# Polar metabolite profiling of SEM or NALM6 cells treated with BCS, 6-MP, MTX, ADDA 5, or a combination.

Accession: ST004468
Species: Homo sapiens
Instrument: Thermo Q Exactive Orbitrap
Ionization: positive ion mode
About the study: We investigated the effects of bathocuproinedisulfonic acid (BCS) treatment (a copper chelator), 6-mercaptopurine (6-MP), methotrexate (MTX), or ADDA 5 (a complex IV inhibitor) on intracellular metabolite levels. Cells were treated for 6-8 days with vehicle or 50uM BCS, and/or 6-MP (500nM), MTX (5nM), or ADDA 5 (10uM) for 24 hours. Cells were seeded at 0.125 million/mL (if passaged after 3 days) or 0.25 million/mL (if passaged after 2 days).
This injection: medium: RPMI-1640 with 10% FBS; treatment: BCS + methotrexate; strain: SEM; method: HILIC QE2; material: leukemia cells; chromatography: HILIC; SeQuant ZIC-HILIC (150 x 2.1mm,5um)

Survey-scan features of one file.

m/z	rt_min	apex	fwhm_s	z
353.118	10.25	1.5e5	15	-
360.092	10.25	1.5e5	53	-
415.080	10.28	1.2e6	32	-
136.062	10.28	7.9e5	60	-
431.092	10.28	6.0e5	16	-
166.082	10.28	5.4e5	13	-
615.153	10.28	4.6e5	12	-
166.013	10.28	3.9e5	18	-
323.108	10.28	3.9e5	23	-
166.056	10.28	3.4e5	15	-
178.071	10.28	2.7e5	31	-
487.140	10.28	2.5e5	15	-
347.108	10.28	2.3e5	28	-
228.050	10.28	2.0e5	71	-
299.087	10.28	1.9e5	13	-
426.990	10.28	1.8e5	13	-
307.113	10.28	1.8e5	31	-
407.129	10.28	1.7e5	15	-
123.100	10.28	1.5e5	35	-
331.113	10.28	1.2e5	9	-
392.118	10.28	1.2e5	19	-
131.034	10.30	6.4e5	19	-
129.018	10.30	3.1e5	18	-
447.070	10.30	2.9e5	23	-
192.087	10.30	2.6e5	31	-
384.093	10.30	2.3e5	12	-
359.108	10.30	2.1e5	67	-
214.035	10.30	2.0e5	18	-
150.128	10.30	1.9e5	104	-
172.141	10.30	1.9e5	38	-
307.065	10.30	1.9e5	25	-
166.049	10.30	1.9e5	23	-
222.097	10.30	1.6e5	22	-
268.044	10.30	1.4e5	10	-
410.128	10.30	1.4e5	20	-
74.060	10.30	1.3e5	240	-
281.098	10.30	1.3e5	18	-
303.082	10.32	1.1e6	28	-
356.129	10.32	6.9e5	15	-
233.076	10.32	4.5e5	25	-
449.104	10.32	4.1e5	28	-
757.087	10.32	4.0e5	13	-
254.087	10.32	3.6e5	18	-
286.055	10.32	3.2e5	29	-
259.056	10.32	3.1e5	23	-
335.097	10.32	2.6e5	38	-
255.064	10.32	2.3e5	9	-
323.080	10.32	2.3e5	22	-
127.050	10.32	2.0e5	67	-
245.065	10.32	2.0e5	41	-
88.039	10.32	1.9e5	23	-
175.024	10.32	1.7e5	9	-
189.087	10.32	1.4e5	25	-
275.076	10.32	1.1e5	7	-
266.087	10.35	1.2e6	48	-
173.056	10.35	9.4e5	18	-
128.034	10.35	8.5e5	22	-
224.076	10.35	7.8e5	28	-
258.060	10.35	7.6e5	19	-
203.066	10.35	5.8e5	44	-
386.119	10.35	5.8e5	16	-
112.039	10.35	5.8e5	28	-
301.066	10.35	5.0e5	16	-
268.102	10.35	4.2e5	72	-
274.055	10.35	3.8e5	23	-
215.066	10.35	3.7e5	16	-
309.092	10.35	3.3e5	20	-
348.070	10.35	3.1e5	29	-
197.045	10.35	2.9e5	26	-
132.029	10.35	2.9e5	18	-
235.056	10.35	2.7e5	29	-
416.082	10.35	2.6e5	25	-
215.055	10.35	2.6e5	18	-
428.082	10.35	2.6e5	15	-
157.013	10.35	2.5e5	13	-
335.108	10.35	2.2e5	56	-
176.055	10.35	2.2e5	54	-
200.056	10.35	2.1e5	46	-
419.093	10.35	2.1e5	41	-
175.071	10.35	2.1e5	41	-
426.124	10.35	2.0e5	47	-
256.030	10.35	2.0e5	20	-
380.118	10.35	1.9e5	20	-
396.113	10.35	1.7e5	44	-
644.101	10.35	1.7e5	7	-
167.034	10.35	1.7e5	72	-
126.019	10.35	1.7e5	13	-
269.076	10.35	1.7e5	13	-
300.070	10.35	1.6e5	43	-
272.087	10.35	1.5e5	28	-
305.069	10.35	1.5e5	18	-
393.113	10.35	1.5e5	49	-
461.103	10.35	1.4e5	19	-
374.119	10.35	1.4e5	26	-
325.076	10.35	1.4e5	10	-
338.341	10.35	1.3e5	34	-
338.119	10.37	1.1e6	16	-
377.082	10.37	1.1e6	52	1
276.071	10.37	1.0e6	26	-
451.119	10.37	9.8e5	18	1
351.102	10.37	8.8e5	28	-
239.066	10.37	8.8e5	22	-
156.029	10.37	6.8e5	18	-
365.068	10.37	6.6e5	18	-
155.045	10.37	4.0e5	19	-
235.092	10.37	3.9e5	19	-
433.108	10.37	3.9e5	19	-
360.113	10.37	3.3e5	16	-
224.055	10.37	2.8e5	23	-
110.024	10.37	2.2e5	10	-
381.113	10.37	2.1e5	25	-
379.097	10.37	2.1e5	66	-
436.108	10.37	2.0e5	19	-
144.029	10.37	1.9e5	23	-
290.098	10.37	1.8e5	50	-
137.035	10.37	1.6e5	15	-
282.082	10.37	1.6e5	23	-
270.060	10.37	1.3e5	29	-
137.046	10.40	7.2e5	13	-
228.071	10.40	4.2e5	13	-
234.061	10.40	4.2e5	23	-
287.087	10.40	3.4e5	25	-
215.016	10.40	3.0e5	15	-
182.045	10.40	2.9e5	29	-
378.102	10.40	2.8e5	53	-
290.050	10.40	2.5e5	19	-
452.103	10.40	2.2e5	29	-
267.061	10.40	2.1e5	18	-
449.090	10.40	2.1e5	23	-
349.135	10.40	1.9e5	10	-
330.092	10.40	1.8e5	7	-
345.042	10.40	1.7e5	40	-
560.135	10.40	1.7e5	37	-
249.071	10.40	1.5e5	12	-
410.072	10.40	1.4e5	13	-
213.048	10.42	1.1e6	13	-
351.043	10.42	1.1e6	12	1
368.082	10.42	9.3e5	28	-
285.071	10.42	8.8e5	13	-
308.097	10.42	6.8e5	40	-
146.045	10.42	5.7e5	25	-
363.054	10.42	5.3e5	19	-
354.102	10.42	5.2e5	37	-
290.086	10.42	5.2e5	18	-
160.060	10.42	4.9e5	22	-
344.058	10.42	4.8e5	19	-
177.066	10.42	3.9e5	15	-
305.050	10.42	3.4e5	21	-
209.077	10.42	3.0e5	29	-
188.055	10.42	2.7e5	29	-
314.050	10.42	2.4e5	28	-
113.023	10.42	2.3e5	31	-
323.060	10.42	2.1e5	32	-
197.056	10.42	2.1e5	16	-
460.119	10.42	2.0e5	35	-
186.062	10.42	2.0e5	10	-
114.055	10.42	1.9e5	13	-
240.050	10.42	1.8e5	21	-
284.097	10.42	1.6e5	19	-
227.066	10.42	1.5e5	22	-
311.050	10.42	1.5e5	9	-
146.165	10.42	1.4e5	35	-
760.582	10.42	1.2e5	28	-
324.092	10.45	9.2e5	35	-
206.066	10.45	8.9e5	13	-
164.055	10.45	7.9e5	13	-
236.124	10.45	6.4e5	18	-
349.054	10.45	6.1e5	13	-
307.077	10.45	6.0e5	18	-
491.089	10.45	3.0e5	23	-
277.066	10.45	2.7e5	16	-
310.124	10.45	2.7e5	12	-
187.071	10.45	2.2e5	13	-
496.093	10.45	2.1e5	13	-
373.087	10.45	2.1e5	18	-
394.108	10.45	2.0e5	7	-
170.045	10.45	1.7e5	59	-
201.087	10.45	1.6e5	19	-
141.041	10.45	1.6e5	12	-
225.072	10.45	1.4e5	21	-
375.102	10.45	1.3e5	25	-
248.124	10.47	1.0e6	28	-
367.097	10.47	9.0e5	60	1
273.071	10.47	6.5e5	16	-
415.119	10.47	4.9e5	18	-
234.108	10.47	4.2e5	22	-
247.056	10.47	3.7e5	18	-
408.113	10.47	2.5e5	57	-
353.107	10.47	2.5e5	46	-
364.087	10.47	2.3e5	22	-
395.092	10.47	2.3e5	26	-
193.082	10.47	1.7e5	10	-
216.050	10.47	1.7e5	38	-
406.037	10.47	1.4e5	18	-
497.124	10.47	1.1e5	9	-
226.056	10.50	8.7e5	10	-
350.118	10.50	7.0e5	15	-
158.045	10.50	6.3e5	18	-
141.018	10.50	3.3e5	25	-
358.097	10.50	3.2e5	34	-
140.034	10.50	3.2e5	32	-
169.013	10.50	2.6e5	13	-
571.124	10.50	2.5e5	10	-
317.061	10.50	1.9e5	18	-
255.061	10.50	1.5e5	7	-
210.040	10.50	1.4e5	15	-
663.453	10.50	1.2e5	18	-
380.167	10.50	1.2e5	22	-
307.113	10.50	1.1e5	25	-
168.029	10.52	1.1e6	13	-
186.040	10.52	4.4e5	15	-
262.103	10.52	3.0e5	37	-
391.067	10.52	2.4e5	28	-
377.118	10.52	2.0e5	54	-
221.077	10.54	8.2e5	44	-
246.060	10.54	3.7e5	29	-
607.101	10.54	3.2e5	12	-
171.040	10.54	2.9e5	23	-
246.985	10.54	2.0e5	9	-
435.124	10.54	1.8e5	30	-
369.084	10.54	1.1e5	12	-
288.071	10.57	5.0e5	22	-
414.076	10.57	1.4e5	10	-
314.074	10.59	4.0e5	18	-
439.020	10.59	2.8e5	10	-
218.077	10.59	2.7e5	15	-
375.089	10.59	2.5e5	34	-
355.097	10.59	1.4e5	18	-
232.140	10.59	1.2e5	13	-
195.123	10.59	1.2e5	199	-
190.107	10.59	1.0e5	10	-
287.039	10.59	1.0e5	10	-
209.003	10.62	2.6e5	16	-
183.040	10.62	1.4e5	22	-
392.081	10.62	1.3e5	16	-
201.051	10.64	3.6e5	13	-
245.113	10.64	3.5e5	16	-
234.077	10.64	1.0e5	28	-
283.018	10.67	3.9e5	12	-
270.102	10.67	1.3e5	181	-
391.086	10.67	1.0e5	15	-
335.073	10.69	1.2e6	12	1
484.096	10.69	4.3e5	15	-
475.095	10.69	3.2e5	37	1
345.055	10.69	2.5e5	24	-
248.087	10.69	2.0e5	18	-
220.093	10.69	1.9e5	41	-
290.145	10.69	1.7e5	10	-
460.203	10.69	1.3e5	117	-
417.113	10.69	1.0e5	19	-
301.053	10.69	1.0e5	12	-
243.026	10.72	2.6e5	13	-
386.094	10.72	2.4e5	15	-
357.055	10.72	2.3e5	12	-
375.103	10.72	1.1e5	32	-
364.098	10.74	1.2e6	28	1
213.087	10.74	1.2e6	6	-
384.076	10.74	1.2e6	6	-
402.087	10.74	1.1e6	4	-
196.060	10.74	1.1e6	6	-
138.055	10.74	1.0e6	6	-
180.066	10.74	8.5e5	4	-
198.076	10.74	8.4e5	7	-
195.076	10.74	7.7e5	6	-
242.066	10.74	7.6e5	6	-
247.092	10.74	7.5e5	6	-
289.055	10.74	6.9e5	6	-
259.092	10.74	6.5e5	6	-
258.109	10.74	5.7e5	6	-
407.042	10.74	5.3e5	4	-
348.055	10.74	4.6e5	4	-
230.113	10.74	4.6e5	13	-
203.103	10.74	4.5e5	10	-
185.056	10.74	4.4e5	13	-
383.092	10.74	4.3e5	7	-
415.097	10.74	4.3e5	9	-
294.129	10.74	4.2e5	7	-
125.071	10.74	4.1e5	33	-
387.103	10.74	3.9e5	7	-
390.102	10.74	3.8e5	30	-
405.113	10.74	3.6e5	43	-
332.108	10.74	3.6e5	18	-
407.129	10.74	3.5e5	9	-
201.087	10.74	3.3e5	13	-
361.123	10.74	3.2e5	7	-
217.082	10.74	3.2e5	10	-
389.118	10.74	3.2e5	9	-
206.113	10.74	3.0e5	21	-
423.124	10.74	2.7e5	75	-
183.077	10.74	2.6e5	12	-
229.082	10.74	2.5e5	66	-
404.129	10.74	2.5e5	46	-
154.098	10.74	2.5e5	47	-
189.087	10.74	2.0e5	18	-
139.050	10.74	2.0e5	102	-
212.103	10.74	2.0e5	25	-
310.111	10.74	1.9e5	21	-
467.115	10.74	1.8e5	34	-
312.092	10.74	1.7e5	15	-
436.107	10.74	1.5e5	56	-
124.039	10.74	1.5e5	34	-
386.080	10.74	1.4e5	16	-
431.079	10.74	1.4e5	18	-
198.040	10.74	1.2e5	46	-
394.078	10.74	1.2e5	25	-
418.096	10.74	1.0e5	19	-
264.071	10.77	7.3e5	40	-
626.118	10.77	3.3e5	15	1
347.059	10.77	2.7e5	19	-
481.130	10.77	1.7e5	52	-
89.071	10.77	1.0e5	22	-
598.000	10.79	9.8e5	22	1
295.077	10.79	7.3e5	10	-
280.066	10.79	5.8e5	15	-
223.075	10.79	3.1e5	13	-
447.136	10.79	1.5e5	15	-
232.043	10.79	1.4e5	25	-
317.048	10.79	1.3e5	7	-
358.076	10.79	1.1e5	30	-
369.113	10.79	1.0e5	30	-
230.027	10.82	7.8e5	33	-
203.052	10.82	4.6e5	9	-
184.066	10.82	3.1e5	10	-
112.087	10.82	2.5e5	54	-
517.129	10.82	2.1e5	28	-
244.066	10.82	1.4e5	10	-
244.079	10.82	1.4e5	7	-
181.061	10.82	1.1e5	89	-
430.108	10.84	7.3e5	19	1
306.081	10.84	6.4e5	19	-
289.066	10.84	3.8e5	21	-
360.054	10.84	3.6e5	22	-
394.097	10.84	3.0e5	13	-
478.062	10.84	2.8e5	9	-
330.065	10.84	2.0e5	19	-
474.099	10.84	2.0e5	13	-
279.082	10.84	1.8e5	32	-
531.157	10.84	1.7e5	47	-
311.050	10.84	1.4e5	15	-
402.114	10.84	1.3e5	46	-
285.071	10.86	5.5e5	21	-
385.027	10.86	3.2e5	12	-
342.043	10.86	2.7e5	33	-
389.129	10.86	2.6e5	12	-
325.064	10.86	2.4e5	12	-
447.067	10.86	1.6e5	9	-
324.058	10.86	1.5e5	19	-
337.135	10.86	1.3e5	31	-
313.029	10.89	3.2e5	15	-
346.076	10.89	2.3e5	34	-
250.056	10.89	1.4e5	13	-
178.159	10.89	1.1e5	89	-
272.087	10.89	1.1e5	24	-
467.101	10.91	2.5e5	13	-
376.134	10.91	2.2e5	24	-
362.069	10.94	7.1e5	10	-
449.089	10.94	2.0e5	21	-
161.056	10.94	1.4e5	19	-
273.037	10.96	9.4e5	18	-
484.129	10.96	7.1e5	18	1
318.081	10.96	4.7e5	21	-
385.087	10.96	2.5e5	19	-
403.097	10.96	2.0e5	74	-
280.113	10.96	1.2e5	24	-
448.120	10.99	5.9e5	49	-
412.097	10.99	2.0e5	37	-
363.102	10.99	1.8e5	24	-
385.038	10.99	1.3e5	10	-
476.115	10.99	1.2e5	16	-
318.093	11.01	6.7e5	18	1
389.080	11.01	5.6e5	19	-
288.082	11.01	2.1e5	18	-
178.123	11.01	1.4e5	114	-
266.134	11.01	1.0e5	35	-
274.055	11.04	5.2e5	22	-
437.091	11.04	3.8e5	41	-
243.061	11.04	2.2e5	57	-
184.082	11.04	2.1e5	22	-
346.124	11.04	1.6e5	18	-
411.124	11.04	1.1e5	19	-
348.056	11.06	7.6e5	16	-
236.076	11.06	6.9e5	24	-
229.045	11.06	4.6e5	13	-
376.098	11.06	3.8e5	19	-
292.066	11.06	2.8e5	40	-
364.087	11.06	1.9e5	24	-
253.045	11.06	1.7e5	12	-
450.136	11.06	1.6e5	34	-
534.120	11.06	1.5e5	12	-
328.077	11.06	1.5e5	34	-
449.122	11.06	1.2e5	38	-
113.023	11.06	1.1e5	15	-
137.034	11.06	1.1e5	12	-
282.081	11.09	5.2e5	16	-
310.076	11.09	3.7e5	49	-
424.108	11.09	2.4e5	25	-
589.043	11.09	2.3e5	18	-
406.097	11.09	2.0e5	60	-
409.108	11.09	1.9e5	41	-
338.341	11.09	1.3e5	154	-
